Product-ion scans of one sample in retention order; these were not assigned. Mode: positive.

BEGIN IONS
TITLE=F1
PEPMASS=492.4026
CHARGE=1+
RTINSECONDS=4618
432.2743 4
447.3271 100
457.1416 3
474.4323 11
475.2933 11
END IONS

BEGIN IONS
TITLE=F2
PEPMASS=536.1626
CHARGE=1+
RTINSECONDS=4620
147.0652 4
149.0443 81
167.0548 18
221.0834 16
223.0626 8
225.0421 8
239.0949 6
281.0500 86
299.0605 100
326.9642 8
341.0162 8
344.9747 30
359.0272 15
415.0349 17
END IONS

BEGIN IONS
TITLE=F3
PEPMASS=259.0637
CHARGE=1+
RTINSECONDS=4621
114.9130 4
156.9591 3
157.0609 2
163.1658 1
175.1109 1
217.0174 8
223.8270 1
230.2469 2
241.1916 1
255.2709 1
259.0639 100
END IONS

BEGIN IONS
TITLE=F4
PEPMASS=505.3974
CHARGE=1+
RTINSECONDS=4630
223.1533 7
295.2236 4
298.2420 5
337.8359 6
387.3656 5
397.2582 6
405.4756 7
417.2795 9
438.7376 5
445.3096 26
447.0396 16
448.0478 10
469.2402 5
478.1384 6
487.4552 100
488.3279 27
489.2938 5
497.0933 13
END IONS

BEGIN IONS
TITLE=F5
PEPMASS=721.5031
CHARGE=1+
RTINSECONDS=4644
184.0481 27
455.2824 18
512.9127 20
533.3040 25
580.6115 78
606.6392 100
623.5117 33
637.6676 26
647.6072 23
648.3895 22
660.9768 45
661.7260 85
663.4535 35
677.5137 32
703.1311 82
704.0396 96
704.8470 81
711.5492 21
END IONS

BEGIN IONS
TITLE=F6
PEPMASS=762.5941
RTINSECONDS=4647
183.9503 100
185.0218 7
577.6052 10
621.6256 7
663.5372 8
702.0563 4
727.2230 4
744.0818 4
744.7781 9
745.5929 23
END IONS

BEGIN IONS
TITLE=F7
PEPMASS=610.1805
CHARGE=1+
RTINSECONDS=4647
149.0443 22
167.0548 6
221.0834 31
239.0939 15
266.9977 5
281.0499 18
283.2619 13
285.0089 35
299.0606 20
344.9738 5
355.0685 100
400.9836 16
415.0356 9
418.9936 6
END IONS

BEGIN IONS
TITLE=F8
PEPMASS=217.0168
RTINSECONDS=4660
82.9964 6
97.1188 7
101.1083 10
119.0695 14
121.1473 11
123.1019 6
129.0435 9
136.1282 13
143.1353 9
147.1280 41
155.0792 100
157.1324 78
158.1787 10
159.1046 5
161.0268 8
173.0326 64
175.1875 12
199.1835 97
END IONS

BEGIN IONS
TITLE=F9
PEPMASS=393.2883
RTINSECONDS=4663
122.9355 5
137.0468 8
148.9688 5
149.9779 10
151.0413 7
219.0953 5
280.1535 7
281.2779 15
295.1978 10
305.2653 16
306.2967 5
315.2088 8
333.2072 19
335.0880 15
337.2164 13
347.2474 9
375.2271 100
376.1810 13
END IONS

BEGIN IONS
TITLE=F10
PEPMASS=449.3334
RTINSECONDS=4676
141.1342 35
142.1168 23
149.9697 7
209.0944 7
289.2225 14
290.2498 37
291.1420 21
309.1653 19
319.2620 12
361.7210 13
366.9739 7
389.3107 42
390.2322 9
391.2303 13
393.3394 10
431.3791 100
432.3852 18
440.1892 10
END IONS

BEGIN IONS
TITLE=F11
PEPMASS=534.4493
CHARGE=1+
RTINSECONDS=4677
183.1728 10
239.2076 9
378.3206 10
387.2552 9
399.1602 14
446.2762 13
456.1631 9
474.2086 38
475.1673 22
476.2834 26
480.3905 15
489.3592 13
492.4516 17
499.3670 20
516.3364 100
517.4102 85
525.6393 40
534.4553 94
END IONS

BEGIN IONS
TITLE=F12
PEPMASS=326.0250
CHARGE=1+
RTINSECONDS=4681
111.1486 3
154.0807 5
175.2018 3
198.2292 4
236.0937 4
252.1905 5
262.1650 4
266.0472 100
267.0794 46
268.2398 7
283.9821 7
307.2445 12
308.2113 36
309.2622 9
END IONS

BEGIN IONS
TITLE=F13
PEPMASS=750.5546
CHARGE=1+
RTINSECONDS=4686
361.2852 29
364.2467 31
365.2574 31
366.3526 21
386.3031 16
387.3376 24
390.1943 100
609.5777 93
618.0358 11
652.6339 23
663.5813 16
692.2787 18
692.9802 14
705.5419 12
707.5776 34
714.9253 11
732.5326 77
733.7023 39
END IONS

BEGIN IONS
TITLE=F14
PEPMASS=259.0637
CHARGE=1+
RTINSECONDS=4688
90.1207 9
113.0356 16
147.0988 8
157.1655 8
159.1266 9
163.1134 16
173.1350 22
175.0835 9
185.1324 23
199.1138 31
201.0412 11
213.1033 61
215.0975 13
217.0467 52
217.8375 7
223.0945 17
241.1871 100
242.1254 16
END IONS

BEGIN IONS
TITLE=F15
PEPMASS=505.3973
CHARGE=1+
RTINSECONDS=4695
299.0084 7
315.2678 6
345.1866 8
369.7139 5
385.2712 8
399.0369 6
403.4251 10
408.2675 5
417.3208 11
420.1473 8
422.9835 6
431.2754 5
445.1916 43
447.2578 26
459.4308 10
478.4878 7
487.4442 100
488.3761 27
END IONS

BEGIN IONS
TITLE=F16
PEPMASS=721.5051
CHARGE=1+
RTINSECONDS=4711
184.0278 26
473.9397 15
479.9833 16
535.4459 14
563.3185 18
573.3918 13
578.5771 17
579.4374 12
580.6405 41
636.0906 14
639.1890 19
661.5533 36
662.9944 24
677.5463 14
682.0276 15
685.6195 33
703.6196 100
704.6370 57
END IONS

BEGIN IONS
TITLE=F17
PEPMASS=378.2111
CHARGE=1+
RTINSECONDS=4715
93.0956 16
114.9695 10
156.1343 14
160.1535 16
166.9745 10
289.8604 10
293.9557 11
300.2197 19
315.1622 10
318.2404 42
319.2300 29
320.0912 13
333.3338 20
334.2071 19
336.2324 10
351.1504 10
356.6543 15
360.3558 100
END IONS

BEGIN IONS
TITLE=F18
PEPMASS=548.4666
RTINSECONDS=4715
110.0602 12
184.7758 7
188.7892 5
206.9666 7
213.8120 6
214.2625 6
252.2659 13
255.0208 6
264.2678 100
282.2797 19
293.1507 6
305.1368 14
306.1413 15
341.3043 16
442.5355 5
452.9422 6
458.0236 7
465.1130 6
END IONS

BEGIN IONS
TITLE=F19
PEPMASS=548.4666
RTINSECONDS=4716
264.2136 29
305.0122 9
306.1779 13
341.3161 18
461.2879 7
463.0298 17
474.8698 12
475.5134 45
488.1822 23
489.2906 22
504.3734 10
512.4215 8
513.2778 10
518.4993 10
530.4809 100
531.4549 57
539.7280 23
540.3882 17
END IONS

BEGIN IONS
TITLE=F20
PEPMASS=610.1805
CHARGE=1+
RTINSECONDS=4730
147.0662 4
149.0444 50
167.0549 6
221.0835 56
225.0416 5
239.0935 27
266.9980 10
268.9783 4
281.0500 41
283.2618 25
285.0084 100
299.0605 40
311.2923 5
344.9744 14
355.0683 86
400.9835 23
415.0362 6
418.9956 11
END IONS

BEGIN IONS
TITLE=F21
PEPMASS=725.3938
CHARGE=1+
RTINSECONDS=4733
333.3912 13
340.0651 8
351.3190 50
364.1073 27
365.3146 15
459.2421 5
479.1880 5
539.2197 6
605.6285 25
626.4885 6
627.5703 100
667.4564 6
681.4204 20
682.4814 18
689.8151 7
706.7451 16
707.5637 55
708.4535 41
END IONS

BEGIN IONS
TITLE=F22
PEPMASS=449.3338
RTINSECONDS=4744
141.0629 28
142.1259 14
289.0748 23
290.1282 34
291.1636 30
307.0870 11
309.1841 19
361.3211 20
367.1883 13
389.3083 37
390.6587 11
391.3432 17
392.8006 12
413.2798 14
421.1955 10
431.3021 100
432.3342 32
440.3675 8
END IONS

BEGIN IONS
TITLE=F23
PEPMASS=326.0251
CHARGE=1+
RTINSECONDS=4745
223.9774 4
224.9780 32
266.0047 41
266.9887 100
END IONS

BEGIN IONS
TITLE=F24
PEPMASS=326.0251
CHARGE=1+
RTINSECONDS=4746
265.0068 9
265.9418 100
266.9676 30
268.2128 4
280.2303 4
284.2343 6
284.9192 3
289.2590 4
307.2845 11
308.2520 30
309.0720 6
END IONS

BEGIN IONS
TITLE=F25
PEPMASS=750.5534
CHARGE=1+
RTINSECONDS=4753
364.3225 46
365.2874 46
366.2994 16
386.2842 23
390.2741 100
607.5016 11
609.6746 78
651.5128 11
652.5983 18
690.0706 11
705.7474 31
706.6738 10
707.5122 56
714.3663 10
715.6119 12
731.7882 39
732.7319 62
733.5887 28
END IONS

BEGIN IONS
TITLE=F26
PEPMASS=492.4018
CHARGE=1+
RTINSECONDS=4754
432.2812 6
447.2577 100
474.2398 13
475.2781 8
END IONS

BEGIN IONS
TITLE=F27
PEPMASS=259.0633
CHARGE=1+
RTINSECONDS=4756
109.1010 6
149.1094 9
156.8927 19
167.0380 6
175.1011 13
177.1871 6
191.2346 6
199.0537 17
201.2540 8
203.1245 15
205.1529 5
213.1709 45
215.2107 12
217.0760 19
231.2337 9
240.2148 6
241.2286 100
242.2021 10
END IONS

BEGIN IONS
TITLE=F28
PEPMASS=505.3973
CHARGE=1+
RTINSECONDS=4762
387.2447 11
399.1883 8
417.1809 9
420.9742 9
431.3078 17
443.4528 8
444.3252 11
445.2793 33
447.2218 11
448.4401 7
459.4278 7
463.2580 9
469.4536 22
477.3782 10
478.3826 7
487.4510 100
488.3875 31
496.8140 14
END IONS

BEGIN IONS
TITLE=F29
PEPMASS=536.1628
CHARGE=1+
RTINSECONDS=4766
147.0646 5
149.0444 62
167.0547 13
221.0837 15
223.0628 10
225.0428 4
281.0503 87
299.0608 100
326.9633 6
341.0164 8
344.9756 28
359.0275 15
415.0350 45
END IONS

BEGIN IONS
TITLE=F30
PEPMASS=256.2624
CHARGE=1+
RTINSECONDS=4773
131.1563 7
137.0250 11
141.9230 8
164.0740 7
167.9935 8
182.0853 25
196.0972 22
196.9809 15
198.0636 11
199.0617 10
210.0110 16
212.8357 21
214.1617 49
220.1365 22
221.2754 14
228.1013 12
238.0938 100
239.0646 33
END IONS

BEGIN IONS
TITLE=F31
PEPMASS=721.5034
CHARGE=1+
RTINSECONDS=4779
381.3792 12
533.3315 14
575.4028 14
577.3928 13
580.5413 42
591.4649 13
606.6968 19
617.5530 11
636.5552 14
639.3795 12
647.4554 22
661.5991 24
663.5121 18
665.4626 12
703.0165 48
703.9207 100
704.7783 25
712.9097 14
END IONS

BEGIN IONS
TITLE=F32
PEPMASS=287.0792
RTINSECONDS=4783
104.9734 8
139.1440 4
176.9929 100
191.0482 4
195.0998 4
204.9553 7
213.0484 4
217.0839 5
222.9005 5
225.0907 5
227.2874 4
241.1863 9
259.2188 7
269.0590 29
270.1682 4
END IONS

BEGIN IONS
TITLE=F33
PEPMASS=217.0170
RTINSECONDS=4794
87.0334 5
111.1102 5
115.1102 11
137.1258 4
142.9754 12
147.1632 7
153.0334 6
155.1076 35
157.1181 51
159.0879 19
161.2003 6
163.0473 10
172.0451 4
173.0024 64
175.0897 14
199.1551 100
END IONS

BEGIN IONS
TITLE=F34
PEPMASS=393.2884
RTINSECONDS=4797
95.0855 14
149.0228 100
150.0261 90
151.0275 34
151.1456 15
168.0368 13
174.0842 12
199.0303 10
199.1062 11
227.8895 10
244.1598 9
258.8232 9
295.3190 17
311.1242 15
322.2503 12
333.1984 17
375.2996 9
END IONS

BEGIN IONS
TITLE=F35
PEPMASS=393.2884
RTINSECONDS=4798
149.0422 21
217.1515 13
223.8667 12
237.1967 13
260.9095 20
277.1711 12
281.1210 19
287.1055 12
289.0670 16
311.1193 15
329.2206 11
332.8672 13
335.2726 12
349.0912 12
351.0901 42
361.1866 14
375.2056 100
376.2169 28
END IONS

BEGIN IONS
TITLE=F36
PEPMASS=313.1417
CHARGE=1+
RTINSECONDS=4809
123.0923 7
129.0344 16
181.0807 13
183.0484 40
201.0778 13
205.1215 21
225.1211 13
239.1925 20
241.2949 11
247.3040 7
255.0627 11
257.1883 21
267.2633 14
277.2183 18
281.1642 16
285.2960 11
295.2024 100
296.1954 15
END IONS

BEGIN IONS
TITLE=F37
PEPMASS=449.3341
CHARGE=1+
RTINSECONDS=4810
103.9904 46
109.1011 86
149.0217 91
150.0267 100
154.8496 42
157.8179 34
202.8006 40
209.1711 37
262.7338 39
272.9777 45
319.7291 41
358.8651 45
388.0920 45
END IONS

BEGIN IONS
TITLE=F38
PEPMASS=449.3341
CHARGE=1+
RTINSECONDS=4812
141.1704 21
142.1612 28
289.2123 13
290.2194 20
291.3219 15
295.1447 9
309.2646 9
361.1039 8
362.1861 11
367.2771 15
375.3736 9
389.3069 37
391.3094 15
405.3493 10
407.3438 8
413.3936 12
431.3328 100
432.4209 17
END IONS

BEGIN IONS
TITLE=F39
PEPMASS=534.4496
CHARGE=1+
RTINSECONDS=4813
284.8321 11
334.2070 11
357.2658 10
359.3662 10
403.4433 19
433.3333 16
446.6581 10
447.3593 13
449.0921 25
450.0345 11
460.3703 14
474.4583 73
475.2535 10
476.3981 39
477.3416 11
499.2879 18
516.5009 100
517.4023 81
END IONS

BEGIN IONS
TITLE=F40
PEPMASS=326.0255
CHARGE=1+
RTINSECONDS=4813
223.9773 4
224.9780 33
266.0046 42
266.9886 100
END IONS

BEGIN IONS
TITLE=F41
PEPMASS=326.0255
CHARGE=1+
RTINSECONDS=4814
123.1574 4
137.1445 4
139.0986 4
166.0778 5
183.1640 5
237.2199 4
238.2049 6
243.9617 5
252.2119 6
265.9407 100
267.0670 31
268.1663 14
285.0074 4
290.2922 4
291.2860 6
307.3242 6
308.1776 63
309.2896 13
END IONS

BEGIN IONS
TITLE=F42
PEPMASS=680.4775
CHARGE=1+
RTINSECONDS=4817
504.3014 10
508.2618 10
527.4681 7
529.5681 7
568.4493 16
592.8548 12
595.2889 23
603.3676 7
606.3717 27
608.4955 12
619.6899 11
620.6454 13
622.4141 18
624.2420 59
625.0687 10
638.6078 11
662.4591 90
663.4965 100
END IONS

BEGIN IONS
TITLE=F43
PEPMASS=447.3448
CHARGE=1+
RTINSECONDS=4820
85.0590 9
140.9996 56
289.0500 100
307.0965 27
429.3078 9
447.3484 15
END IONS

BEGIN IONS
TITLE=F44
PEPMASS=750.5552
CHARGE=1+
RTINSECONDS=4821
361.2795 47
364.1933 44
365.2342 21
366.2361 15
387.2767 18
390.2069 93
607.7402 15
609.5442 100
652.4579 21
665.4478 21
689.5840 26
690.8958 23
691.9425 22
705.4160 19
707.4836 31
731.9100 20
732.7058 81
750.5536 72
END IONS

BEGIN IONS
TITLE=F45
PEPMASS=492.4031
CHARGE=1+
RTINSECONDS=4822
270.2084 3
418.4438 4
432.2979 4
447.3355 100
474.3310 15
475.3423 7
492.4037 18
END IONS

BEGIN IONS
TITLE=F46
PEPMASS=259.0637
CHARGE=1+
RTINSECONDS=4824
99.0076 19
149.1008 20
155.1213 10
156.9595 13
170.9124 14
175.0868 12
177.0033 22
185.1506 23
199.1823 17
203.1296 27
211.1283 16
212.0619 9
213.0701 100
217.0514 40
227.1091 9
241.0500 73
242.2295 21
243.0872 11
END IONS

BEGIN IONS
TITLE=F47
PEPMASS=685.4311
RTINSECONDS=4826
341.0287 2
342.0241 1
355.0746 2
356.1121 2
429.0136 14
430.1213 19
431.0299 1
446.1302 1
488.3964 1
525.1636 1
537.4950 1
599.9529 2
603.3738 1
625.4688 1
627.4521 1
667.5044 7
668.5590 1
685.4387 100
END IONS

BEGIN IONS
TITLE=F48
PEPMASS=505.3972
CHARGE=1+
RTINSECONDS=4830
305.1698 5
417.2908 11
421.1580 8
423.0471 9
424.3284 7
445.2546 20
446.3120 7
447.2866 17
448.2038 8
449.6964 6
455.4164 6
460.0915 9
462.3317 6
463.3333 9
473.4298 9
487.4345 100
488.4586 18
497.1099 6
END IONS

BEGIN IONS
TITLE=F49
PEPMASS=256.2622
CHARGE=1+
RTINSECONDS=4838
97.0834 8
112.1235 8
138.0269 8
141.0980 19
142.0701 11
154.0962 10
181.0500 7
183.2348 7
196.0415 45
198.0719 23
209.0360 8
210.1191 9
214.0626 33
221.1672 15
228.1449 17
238.1678 86
239.0861 86
256.2587 100
END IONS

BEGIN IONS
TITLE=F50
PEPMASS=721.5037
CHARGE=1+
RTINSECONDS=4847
300.8200 23
437.2924 13
523.3762 14
533.3391 18
547.1451 18
580.6367 31
606.4761 32
607.7874 19
635.9343 15
639.0714 23
647.4438 13
661.3235 70
663.3671 22
664.1187 17
702.7090 19
703.6097 100
704.5891 27
705.5072 15
END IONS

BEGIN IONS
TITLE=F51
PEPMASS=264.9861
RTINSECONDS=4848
111.0966 8
123.0819 5
137.0608 7
149.1188 4
151.1299 14
163.1328 3
177.0874 8
181.1572 4
191.0790 4
195.1774 4
205.0800 5
206.9783 5
209.2040 6
222.9957 8
229.2401 6
246.1389 8
247.1651 100
248.0573 5
END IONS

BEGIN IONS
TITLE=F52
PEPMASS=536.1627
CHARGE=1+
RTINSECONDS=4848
147.0652 4
149.0443 64
167.0549 11
221.0835 13
223.0621 10
225.0421 4
239.0940 6
281.0501 85
299.0605 100
326.9626 6
341.0156 11
344.9747 25
359.0269 17
415.0347 53
476.8669 4
END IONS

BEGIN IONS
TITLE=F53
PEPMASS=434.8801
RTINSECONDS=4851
177.9676 6
179.0776 4
208.8407 3
210.8984 10
320.9309 32
322.8907 100
324.9345 33
374.3167 5
375.1499 4
377.2985 3
389.4184 4
416.4438 11
417.3578 15
END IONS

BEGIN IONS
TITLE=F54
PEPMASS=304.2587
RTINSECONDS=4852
183.1794 13
200.1678 8
204.8947 8
207.2004 6
211.9085 8
219.0340 13
234.2451 6
244.2276 8
245.1261 14
245.9440 10
260.2352 13
262.1510 20
262.8708 7
286.1031 92
287.1071 100
287.8376 9
302.0130 17
304.2625 89
END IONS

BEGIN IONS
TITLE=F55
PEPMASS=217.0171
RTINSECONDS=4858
95.0285 13
107.9585 3
125.1088 5
132.9555 6
143.1540 8
144.8510 4
155.0086 57
157.0712 92
157.9487 11
161.0972 11
171.0546 5
173.0779 76
175.0672 27
176.9311 13
198.2502 21
199.1080 100
200.2038 20
END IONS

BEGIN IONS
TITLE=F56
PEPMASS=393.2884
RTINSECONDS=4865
109.1006 35
117.0842 8
123.1174 17
133.0852 10
149.0232 100
150.0263 77
151.0276 34
281.1717 15
292.1853 9
311.1255 18
333.1636 10
333.2010 11
361.9863 10
END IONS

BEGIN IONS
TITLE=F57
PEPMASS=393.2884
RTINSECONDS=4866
89.1071 12
195.0721 12
214.2614 11
279.1999 21
281.1485 43
305.2563 37
308.8581 11
311.1478 29
319.2566 14
322.2057 15
333.2000 39
335.2273 51
343.3863 11
349.1645 11
351.1956 36
357.3286 32
375.2666 100
376.1610 48
END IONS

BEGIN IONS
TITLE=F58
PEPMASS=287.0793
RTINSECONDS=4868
104.9457 9
177.0112 100
205.0648 3
224.9829 6
227.0288 4
229.0075 9
241.1191 6
244.0940 4
245.0006 9
259.1418 3
269.1509 22
END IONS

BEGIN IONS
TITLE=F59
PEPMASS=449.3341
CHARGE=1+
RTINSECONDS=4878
97.1007 35
100.8606 41
109.1008 45
123.1157 41
150.0262 100
162.1304 40
186.9534 39
228.0791 40
362.1530 32
396.1311 44
436.0060 46
END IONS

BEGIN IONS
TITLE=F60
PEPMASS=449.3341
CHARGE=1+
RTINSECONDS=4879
141.0983 16
142.1009 14
265.1798 7
267.1490 9
290.2039 27
291.1984 33
309.2355 11
337.3852 10
351.4129 7
361.1807 16
366.8438 7
377.2918 8
389.2223 18
391.1898 17
403.1667 10
413.2703 20
431.3416 100
432.2426 32
END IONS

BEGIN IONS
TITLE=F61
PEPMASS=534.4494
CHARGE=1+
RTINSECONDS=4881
348.6783 14
446.3745 11
447.4120 8
449.0789 14
449.9229 10
452.1017 8
452.9464 15
474.3005 51
475.0310 32
476.2341 25
477.3358 19
488.4964 8
490.6859 19
498.4173 9
499.3372 16
516.4000 100
517.3116 50
526.2330 13
END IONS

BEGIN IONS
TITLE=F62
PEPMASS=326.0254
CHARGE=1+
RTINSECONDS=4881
223.9775 5
224.9781 33
266.0049 43
266.9888 100
END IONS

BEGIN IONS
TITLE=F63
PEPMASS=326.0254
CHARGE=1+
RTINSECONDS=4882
123.0607 3
179.0476 4
233.2375 4
237.1240 6
240.9445 5
250.1854 4
252.1715 7
253.1897 5
265.9391 100
267.0111 44
268.1057 3
270.0963 3
284.0398 10
290.2750 5
307.2074 10
308.1639 28
309.2590 12
311.0923 3
END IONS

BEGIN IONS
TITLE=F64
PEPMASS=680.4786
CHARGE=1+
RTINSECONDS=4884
490.5401 9
496.2261 8
536.3855 9
562.5323 7
568.3353 7
595.2272 17
610.9853 7
619.5425 7
620.6694 21
622.2771 15
623.4459 16
624.4748 22
644.6304 13
645.5172 14
649.0037 7
651.2772 8
662.5529 100
663.4971 56
END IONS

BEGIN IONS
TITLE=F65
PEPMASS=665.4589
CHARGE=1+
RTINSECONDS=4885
102.9010 4
133.8447 3
147.9900 3
180.8231 4
320.3006 3
428.7429 3
440.2034 8
441.2043 10
449.1671 3
495.2623 11
496.2678 71
497.2700 100
506.5963 4
549.7687 3
552.3317 32
553.3329 84
609.3953 22
END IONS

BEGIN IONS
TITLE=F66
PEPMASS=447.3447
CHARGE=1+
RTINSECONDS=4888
141.0598 57
149.0191 6
289.1376 100
307.1802 29
429.4123 11
430.4428 3
END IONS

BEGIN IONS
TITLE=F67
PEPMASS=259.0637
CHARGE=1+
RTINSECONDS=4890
111.0919 7
149.1856 9
157.0588 5
177.1316 17
184.9916 10
187.0963 7
189.1632 12
193.1458 8
198.1235 7
199.1313 21
201.0994 11
203.0837 17
213.1514 54
216.1128 7
217.0693 51
223.1552 15
241.2185 100
242.2236 27
END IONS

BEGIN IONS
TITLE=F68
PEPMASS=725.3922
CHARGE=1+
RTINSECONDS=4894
333.3858 15
339.9291 9
364.2589 18
605.6338 15
626.5411 14
627.5651 100
640.3716 13
663.3374 9
664.6868 11
665.4695 8
666.8665 8
680.6753 8
681.5452 16
682.3110 10
689.3890 10
706.7423 24
707.6041 39
708.4346 21
END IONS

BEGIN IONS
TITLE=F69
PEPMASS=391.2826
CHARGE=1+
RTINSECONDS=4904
113.0647 31
148.9783 95
166.9760 20
261.0252 22
279.0946 100
END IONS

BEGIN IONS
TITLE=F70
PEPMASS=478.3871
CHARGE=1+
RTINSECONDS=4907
318.2227 12
366.3753 7
393.2231 17
396.0422 15
397.0265 10
405.2045 8
414.3059 7
418.1739 80
420.2631 15
421.0883 9
432.3551 12
433.2835 42
434.1226 11
435.3959 11
436.2748 9
460.4542 99
461.2840 35
478.3802 100
END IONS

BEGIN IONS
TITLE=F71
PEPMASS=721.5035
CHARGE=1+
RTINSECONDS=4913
403.2646 16
419.3014 18
547.4730 21
580.6511 17
606.4875 33
623.4224 40
635.8804 19
636.5930 16
661.5294 74
663.4661 35
664.8711 16
674.6788 16
675.6295 25
685.5913 31
702.8361 54
703.5752 100
704.6189 70
712.5475 31
END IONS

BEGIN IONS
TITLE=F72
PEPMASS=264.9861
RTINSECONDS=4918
111.1010 5
123.0764 4
124.9934 5
135.0866 10
137.1188 5
149.0614 11
165.2094 8
191.1443 6
193.2368 3
203.0927 4
205.2112 6
206.9911 5
209.0928 4
221.0759 6
223.1492 6
246.2371 5
247.1531 100
247.9611 3
END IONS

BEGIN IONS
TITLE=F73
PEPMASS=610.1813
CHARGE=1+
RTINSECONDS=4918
149.0444 21
167.0552 3
221.0833 32
239.0942 9
266.9975 4
281.0502 14
283.2616 13
285.0088 30
299.0606 14
355.0683 100
400.9839 12
415.0347 9
418.9939 6
END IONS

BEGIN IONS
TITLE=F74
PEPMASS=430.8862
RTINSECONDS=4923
208.9257 11
210.9062 5
311.3271 6
318.8718 55
320.8998 100
END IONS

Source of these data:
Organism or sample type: Mus musculus
MS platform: LTQ Orbitrap Velos
Preparation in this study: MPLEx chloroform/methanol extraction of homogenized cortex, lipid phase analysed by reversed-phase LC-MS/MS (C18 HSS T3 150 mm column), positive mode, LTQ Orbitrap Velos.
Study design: Lipidomics of C57BL/6J mouse cortex after infection with wild-type West Nile virus, an E218A mutant, or mock inoculation with PBS. Samples were collected at 1, 2, 4 and 6 days after infection with 5 mice per group.
Material: brain cortex
Treatment: West Nile virus E218A mutant
Time: 1 days
Extract: MPLEx chloroform/methanol, lipid phase
Strain: C57BL/6J
Method: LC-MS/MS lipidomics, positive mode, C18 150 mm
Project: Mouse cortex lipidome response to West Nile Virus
